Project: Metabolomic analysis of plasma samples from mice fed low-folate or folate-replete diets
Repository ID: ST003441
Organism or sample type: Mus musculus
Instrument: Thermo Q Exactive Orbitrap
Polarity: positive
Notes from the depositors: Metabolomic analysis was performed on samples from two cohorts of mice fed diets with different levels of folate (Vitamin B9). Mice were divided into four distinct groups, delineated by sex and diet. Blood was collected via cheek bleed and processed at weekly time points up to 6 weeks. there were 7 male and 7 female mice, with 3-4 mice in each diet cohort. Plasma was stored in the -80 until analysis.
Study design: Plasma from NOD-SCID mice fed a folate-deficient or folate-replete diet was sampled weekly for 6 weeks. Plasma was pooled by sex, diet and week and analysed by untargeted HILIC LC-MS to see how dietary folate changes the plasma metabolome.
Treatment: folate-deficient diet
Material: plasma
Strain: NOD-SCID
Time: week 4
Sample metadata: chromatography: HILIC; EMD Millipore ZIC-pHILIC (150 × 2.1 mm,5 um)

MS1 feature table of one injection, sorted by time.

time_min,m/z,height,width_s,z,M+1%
3.44,110.060,4.3e4,12,-,-
3.47,244.933,6.1e4,47,-,-
3.47,142.098,5.7e4,6,-,-
3.47,155.082,5.6e4,7,-,-
3.47,92.732,4.8e4,64,-,-
3.49,242.284,2.3e5,47,-,-
3.49,89.618,8.4e4,23,-,-
3.49,328.202,5.5e4,19,-,-
3.49,848.769,4.9e4,7,-,-
3.51,185.092,3.1e5,19,-,-
3.51,156.063,2.9e5,13,-,-
3.51,160.133,2.6e5,21,-,-
3.51,140.082,1.7e5,69,-,-
3.51,127.039,1.6e5,16,-,-
3.51,114.128,9.7e4,22,-,-
3.51,406.203,4.9e4,21,-,-
3.53,162.076,9.4e4,21,-,-
3.53,898.783,7.9e4,47,-,-
3.53,148.087,6.6e4,28,-,-
3.53,252.997,5.9e4,72,-,-
3.53,140.071,5.3e4,17,-,-
3.53,288.144,4.6e4,14,-,-
3.53,149.082,4.5e4,6,-,-
3.55,233.092,2.1e5,19,-,-
3.55,452.321,6.2e4,67,-,-
3.55,122.096,4.4e4,12,-,-
3.57,286.103,2.6e5,18,-,-
3.57,800.614,7.9e4,22,-,-
3.57,163.098,7.7e4,30,-,-
3.57,628.537,6.0e4,16,-,-
3.57,416.028,5.8e4,30,-,-
3.57,322.910,5.2e4,19,-,-
3.59,84.056,8.6e4,19,-,-
3.59,338.341,6.5e4,7,-,-
3.61,103.087,3.7e5,7,-,-
3.61,112.051,2.4e5,22,-,-
3.61,110.071,1.9e5,34,-,-
3.61,101.071,1.9e5,6,-,-
3.61,97.076,1.3e5,48,-,-
3.61,691.620,1.2e5,114,-,-
3.61,377.145,9.7e4,25,-,-
3.61,115.087,8.9e4,18,-,-
3.61,138.103,7.6e4,40,-,-
3.61,308.085,6.1e4,11,-,-
3.61,87.175,5.9e4,18,-,-
3.61,150.121,4.9e4,30,-,-
3.61,746.604,4.9e4,17,-,-
3.61,190.117,4.7e4,17,-,-
3.63,204.123,4.3e5,27,1,14
3.63,158.118,1.8e5,34,-,-
3.63,212.112,8.9e4,37,-,-
3.63,900.799,8.2e4,125,-,-
3.63,283.165,6.7e4,23,-,-
3.63,127.087,6.2e4,13,-,-
3.63,159.092,5.3e4,19,-,-
3.63,275.164,5.3e4,24,-,-
3.63,186.149,5.2e4,13,-,-
3.63,302.196,5.0e4,16,-,-
3.63,166.117,4.8e4,6,-,-
3.63,198.149,4.7e4,10,-,-
3.65,198.112,1.5e5,35,-,-
3.65,227.139,6.5e4,8,-,-
3.65,155.064,6.1e4,16,-,-
3.65,438.379,5.1e4,16,-,-
3.65,838.626,4.9e4,21,-,-
3.65,284.295,4.6e4,10,-,-
3.67,135.107,6.8e4,11,-,-
3.67,805.554,6.5e4,21,-,-
3.67,169.097,6.0e4,30,-,-
3.67,263.139,5.2e4,22,-,-
3.67,85.028,5.1e4,13,-,-
3.67,130.032,5.0e4,19,-,-
3.67,396.168,4.6e4,21,-,-
3.67,222.112,4.6e4,12,-,-
3.67,89.729,4.5e4,16,-,-
3.69,121.040,2.3e5,16,-,-
3.69,141.091,8.1e4,51,-,-
3.69,192.138,5.8e4,12,-,-
3.69,120.044,4.7e4,10,-,-
3.71,98.071,3.3e5,16,-,-
3.71,319.166,9.4e4,34,-,-
3.71,240.102,8.3e4,12,-,-
3.71,175.148,8.0e4,88,-,-
3.71,178.108,6.0e4,17,-,-
3.71,338.161,4.5e4,10,-,-
3.71,331.201,4.3e4,8,-,-
3.73,245.150,9.4e4,53,-,-
3.73,144.928,6.4e4,47,-,-
3.73,205.118,5.7e4,10,-,-
3.73,905.593,5.6e4,18,-,-
3.73,253.180,5.2e4,37,-,-
3.73,864.575,5.0e4,11,-,-
3.75,118.123,2.0e5,18,-,-
3.75,86.951,1.1e5,19,-,-
3.75,137.106,7.5e4,18,-,-
3.75,132.102,6.7e4,32,-,-
3.75,229.118,6.4e4,12,-,-
3.75,202.108,5.9e4,31,-,-
3.75,146.081,5.3e4,36,-,-
3.75,134.071,5.2e4,13,-,-
3.75,172.170,5.1e4,22,-,-
3.75,123.040,4.9e4,13,-,-
3.75,87.062,4.6e4,6,-,-
3.77,690.617,1.8e5,126,-,-
3.77,124.039,1.7e5,23,-,-
3.77,246.134,7.2e4,48,-,-
3.77,86.096,6.0e4,8,-,-
3.77,328.202,5.6e4,13,-,-
3.77,184.097,5.4e4,11,-,-
3.77,114.055,5.3e4,17,-,-
3.77,234.918,4.9e4,7,-,-
3.79,212.016,1.2e5,11,-,-
3.79,87.511,8.8e4,6,-,-
3.79,143.154,7.9e4,45,-,-
3.79,312.130,6.7e4,12,-,-
3.79,169.086,6.0e4,31,-,-
3.79,144.102,4.9e4,23,-,-
3.79,279.232,4.4e4,13,-,-
3.81,251.160,7.2e4,11,-,-
3.81,118.094,6.3e4,42,-,-
3.81,227.200,5.0e4,30,-,-
3.81,744.553,5.0e4,7,-,-
3.83,234.133,1.6e5,30,-,-
3.83,252.049,6.4e4,64,-,-
3.83,195.138,4.7e4,22,-,-
3.83,210.899,4.3e4,14,-,-
3.85,125.082,1.1e5,42,-,-
3.85,95.085,8.2e4,85,-,-
3.85,462.146,6.2e4,78,-,-
3.85,145.061,5.6e4,47,-,-
3.87,271.075,1.8e5,18,-,-
3.87,151.061,1.2e5,19,-,-
3.87,875.787,8.0e4,124,-,-
3.87,89.618,7.5e4,8,-,-
3.87,96.064,7.2e4,41,-,-
3.87,127.075,4.6e4,31,-,-
3.87,318.170,4.4e4,16,-,-
3.89,103.087,2.6e5,13,-,-
3.89,128.082,1.3e5,35,-,-
3.89,87.511,9.1e4,13,-,-
3.89,142.098,7.1e4,71,-,-
3.89,87.175,5.9e4,91,-,-
3.89,156.077,5.7e4,61,-,-
3.89,116.115,5.6e4,17,-,-
3.89,371.101,5.5e4,11,-,-
3.89,181.086,5.3e4,13,-,-
3.89,87.063,5.2e4,10,-,-
3.89,113.090,4.8e4,18,-,-
3.89,220.133,4.8e4,22,-,-
3.91,209.102,1.9e5,26,-,-
3.91,212.081,1.6e5,81,-,-
3.91,90.066,1.1e5,20,-,-
3.91,135.106,6.2e4,40,-,-
3.91,169.122,5.9e4,88,-,-
3.91,145.979,5.7e4,14,-,-
3.91,212.075,5.3e4,11,-,-
3.91,120.081,5.2e4,37,-,-
3.91,338.161,5.0e4,14,-,-
3.91,181.097,4.2e4,18,-,-
3.93,231.134,8.6e4,38,-,-
3.93,902.814,7.4e4,112,1,49
3.93,258.153,5.4e4,19,-,-
3.93,89.079,4.4e4,22,-,-
3.95,140.071,5.7e4,6,-,-
3.95,873.771,5.0e4,12,-,-
3.97,253.093,1.3e5,19,-,-
3.97,120.066,9.4e4,26,-,-
3.97,338.342,6.2e4,78,-,-
3.97,211.097,4.5e4,29,-,-
3.99,788.670,6.0e4,38,-,-
3.99,127.087,5.8e4,30,-,-
3.99,179.107,5.0e4,8,-,-
3.99,288.144,5.0e4,52,-,-
3.99,196.133,4.9e4,13,-,-
3.99,171.076,4.6e4,31,-,-
3.99,422.184,4.6e4,12,-,-
4.01,206.081,3.8e5,17,-,-
4.01,137.046,3.8e5,17,-,-
4.01,169.061,1.9e5,24,-,-
4.01,876.799,1.4e5,108,-,-
4.01,243.149,1.0e5,131,-,-
4.01,151.087,9.8e4,113,-,-
4.01,197.129,6.3e4,44,-,-
4.01,232.118,4.9e4,6,-,-
4.01,318.300,4.8e4,19,-,-
4.01,91.054,4.4e4,13,-,-
4.01,850.783,4.3e4,8,-,-
4.03,193.134,3.3e5,211,-,-
4.03,86.951,9.9e4,5,-,-
4.03,83.085,7.9e4,31,-,-
4.03,812.672,5.6e4,26,-,-
4.03,196.170,5.2e4,16,-,-
4.03,746.605,4.5e4,12,-,-
4.03,134.071,4.5e4,14,-,-
4.05,257.981,2.8e5,14,-,-
4.05,314.179,6.8e4,61,-,-
4.05,133.052,6.4e4,11,-,-
4.05,438.379,4.8e4,13,-,-
4.05,87.063,4.8e4,20,-,-
4.05,302.196,4.7e4,7,-,-
4.07,138.091,2.6e5,25,-,-
4.07,268.104,1.1e5,18,-,-
4.07,121.065,9.6e4,25,-,-
4.07,318.938,9.0e4,13,-,-
4.07,273.955,8.5e4,12,-,-
4.07,469.068,5.9e4,11,-,-
4.07,315.253,5.5e4,30,-,-
4.07,240.123,5.2e4,24,-,-
4.07,93.070,5.1e4,26,-,-
4.07,87.055,4.4e4,12,-,-
4.09,157.086,1.0e5,25,-,-
4.09,877.803,9.2e4,78,-,-
4.09,137.106,5.8e4,69,-,-
4.11,136.076,2.7e5,25,-,-
4.11,110.096,2.6e5,24,-,-
4.11,111.080,2.2e5,28,-,-
4.11,87.510,8.1e4,7,-,-
4.11,800.614,6.2e4,22,-,-
4.11,188.071,6.1e4,14,-,-
4.11,135.117,5.8e4,40,-,-
4.13,182.081,1.3e5,23,-,-
4.13,90.066,9.3e4,29,-,-
4.13,86.951,9.1e4,7,-,-
4.13,98.060,5.5e4,35,-,-
4.13,353.936,5.0e4,8,-,-
4.13,243.134,4.6e4,16,-,-
4.15,262.201,1.5e5,18,-,-
4.15,212.178,1.5e5,67,-,-
4.15,186.149,5.6e4,14,-,-
4.15,167.045,4.6e4,25,-,-
4.15,254.175,4.4e4,24,-,-
4.17,178.086,1.1e5,26,-,-
4.17,89.618,7.3e4,18,-,-
4.17,406.222,5.4e4,46,-,-
4.17,71.085,5.2e4,40,-,-
4.17,628.537,4.9e4,24,-,-
4.17,154.050,4.7e4,13,-,-
4.19,224.092,2.6e5,23,-,-
4.19,179.064,7.0e4,54,-,-
4.19,258.108,5.7e4,16,-,-
4.19,86.096,5.4e4,20,-,-
4.19,864.576,5.3e4,29,-,-
4.21,86.951,9.5e4,24,-,-
4.21,87.510,8.4e4,12,-,-
4.21,165.055,6.2e4,11,-,-
4.21,150.121,5.7e4,8,-,-
4.23,257.113,9.5e4,19,-,-
4.23,225.123,6.9e4,38,-,-
4.23,141.091,6.0e4,26,-,-
4.23,189.123,5.6e4,37,-,-
4.23,149.071,4.9e4,19,-,-
4.25,112.051,1.5e5,19,-,-
4.25,212.033,7.8e4,136,-,-
4.25,187.108,6.1e4,72,-,-
4.25,324.845,5.6e4,11,-,-
4.25,154.098,5.3e4,38,-,-
4.25,130.032,5.2e4,30,-,-
4.25,244.933,5.1e4,23,-,-
4.27,172.097,1.8e5,42,-,-
4.27,254.140,6.0e4,14,-,-
4.27,421.322,6.0e4,61,-,-
4.27,246.074,5.7e4,16,-,-
4.27,116.115,5.2e4,22,-,-
4.27,145.979,4.3e4,7,-,-
4.29,188.038,6.7e4,13,-,-
4.29,229.118,6.4e4,37,-,-
4.31,167.101,8.1e4,201,-,-
4.31,732.608,6.3e4,60,-,-
4.31,124.076,4.5e4,28,-,-
4.33,244.133,6.8e4,87,-,-
4.33,421.200,6.7e4,19,-,-
4.33,123.080,6.5e4,52,-,-
4.33,112.076,6.4e4,49,-,-
4.33,248.151,5.7e4,13,-,-
4.33,828.550,4.7e4,16,-,-
4.33,261.160,4.7e4,24,-,-
4.33,515.988,4.3e4,8,-,-
4.33,837.548,4.3e4,13,-,-
4.35,126.066,3.5e5,27,-,-
4.35,227.103,6.5e4,73,-,-
4.35,232.118,4.6e4,18,-,-
4.35,848.768,4.4e4,14,-,-
4.37,328.202,6.3e4,8,-,-
4.37,180.077,6.1e4,18,-,-
4.37,332.185,5.9e4,18,-,-
4.37,318.170,5.5e4,19,-,-
4.37,151.075,4.8e4,31,-,-
4.39,87.511,8.1e4,10,-,-
4.39,176.083,7.9e4,12,-,-
4.39,210.113,6.9e4,63,-,-
4.39,244.154,6.8e4,37,-,-
4.39,113.090,4.7e4,10,-,-
4.41,134.118,1.4e5,17,-,-
4.41,428.275,5.8e4,6,-,-
4.41,132.066,5.5e4,16,-,-
4.43,136.062,1.2e5,102,-,-
4.43,172.072,6.3e4,13,-,-
4.43,139.112,5.0e4,6,-,-
4.43,87.063,4.9e4,71,-,-
4.43,159.076,4.8e4,8,-,-
4.43,146.081,4.8e4,8,-,-
4.45,210.899,6.5e4,31,-,-
4.45,159.113,6.1e4,70,-,-
4.45,155.082,5.9e4,44,-,-
4.47,164.092,8.6e4,17,-,-
4.47,275.164,7.3e4,43,-,-
4.47,830.566,6.1e4,12,-,-
4.47,805.554,5.4e4,11,-,-
4.47,190.117,5.3e4,45,-,-
4.49,85.076,4.2e5,11,-,-
4.49,257.149,3.5e5,192,-,-
4.49,212.012,1.6e5,40,-,-
4.49,271.092,8.2e4,17,-,-
4.49,89.618,6.8e4,11,-,-
4.49,145.061,6.4e4,31,-,-
4.49,905.593,5.7e4,52,-,-
4.51,186.113,7.9e4,54,-,-
4.51,203.092,7.5e4,17,-,-
4.51,163.098,5.8e4,47,-,-
4.51,518.901,4.9e4,14,-,-
4.51,192.102,4.8e4,25,-,-
4.51,313.143,4.4e4,8,-,-
4.51,211.144,4.4e4,18,-,-
4.53,115.087,1.3e5,11,-,-
4.53,167.082,1.1e5,91,-,-
4.53,118.094,5.7e4,62,-,-
4.53,149.071,4.5e4,13,-,-
4.55,242.100,3.0e5,27,-,-
4.55,217.118,8.0e4,34,-,-
4.55,181.097,6.7e4,22,-,-
4.55,166.117,5.7e4,40,-,-
4.55,251.054,5.3e4,12,-,-
4.55,199.108,5.0e4,22,-,-
4.57,244.119,6.8e4,96,-,-
4.57,186.076,6.3e4,26,-,-
4.57,229.118,6.2e4,11,-,-
4.59,199.169,1.7e5,148,-,-
4.59,296.149,7.1e4,40,-,-
4.59,400.887,6.7e4,25,-,-
4.59,111.117,6.7e4,25,-,-
4.59,145.979,6.3e4,16,-,-
4.59,438.379,6.1e4,18,-,-
4.59,122.096,5.9e4,11,-,-
4.59,192.888,4.8e4,7,-,-
4.59,152.057,4.8e4,16,-,-
4.61,131.034,1.6e5,14,-,-
4.61,138.055,1.5e5,24,-,-
4.61,117.080,1.2e5,16,-,-
4.61,97.040,8.1e4,159,-,-
4.61,84.508,7.5e4,13,-,-
4.61,173.081,6.8e4,24,-,-
4.61,421.322,6.4e4,40,-,-
4.61,234.918,6.0e4,24,-,-
4.61,90.177,5.5e4,96,-,-
4.61,127.075,5.1e4,10,-,-
4.61,240.123,4.9e4,18,-,-
4.61,212.061,4.8e4,13,-,-
4.61,151.123,4.6e4,7,-,-
4.63,159.065,4.6e5,19,1,12
4.63,184.097,1.6e5,22,-,-
4.63,210.134,1.3e5,17,-,-
4.63,107.070,8.3e4,145,-,-
4.63,141.091,7.6e4,31,-,-
4.63,87.511,7.6e4,14,-,-
4.63,89.617,6.0e4,22,-,-
4.63,536.166,6.0e4,100,-,-
4.63,253.180,5.8e4,25,-,-
4.63,304.248,5.7e4,56,-,-
4.63,167.070,5.3e4,16,-,-
4.63,152.071,5.0e4,10,-,-
4.63,234.185,4.8e4,19,-,-
4.65,219.142,4.1e5,24,-,-
4.65,177.089,8.4e4,17,-,-
4.65,114.062,7.6e4,8,-,-
4.65,169.134,7.4e4,72,-,-
4.65,302.196,5.8e4,12,-,-
4.65,135.117,4.4e4,8,-,-
4.67,176.085,1.5e5,22,-,-
4.67,176.100,1.5e5,23,-,-
4.67,116.079,1.5e5,17,-,-
4.67,85.028,7.1e4,19,-,-
4.67,322.910,7.1e4,49,-,-
4.67,416.028,5.6e4,44,-,-
4.67,216.196,5.2e4,7,-,-
4.69,202.107,1.8e5,33,-,-
4.69,115.063,1.5e5,13,-,-
4.69,198.074,1.2e5,24,-,-
4.69,176.085,1.0e5,7,-,-
4.69,220.033,9.9e4,19,-,-
4.69,318.300,7.1e4,39,-,-
4.69,243.134,6.3e4,19,-,-
4.69,244.933,6.1e4,20,-,-
4.69,430.380,5.6e4,6,-,-
4.69,120.066,5.5e4,13,-,-
4.69,209.154,4.8e4,12,-,-
4.69,251.185,4.6e4,8,-,-
4.71,325.154,2.7e5,17,-,-
4.71,136.048,9.0e4,11,-,-
4.73,233.163,1.9e5,12,-,-
4.73,139.067,1.6e5,17,-,-
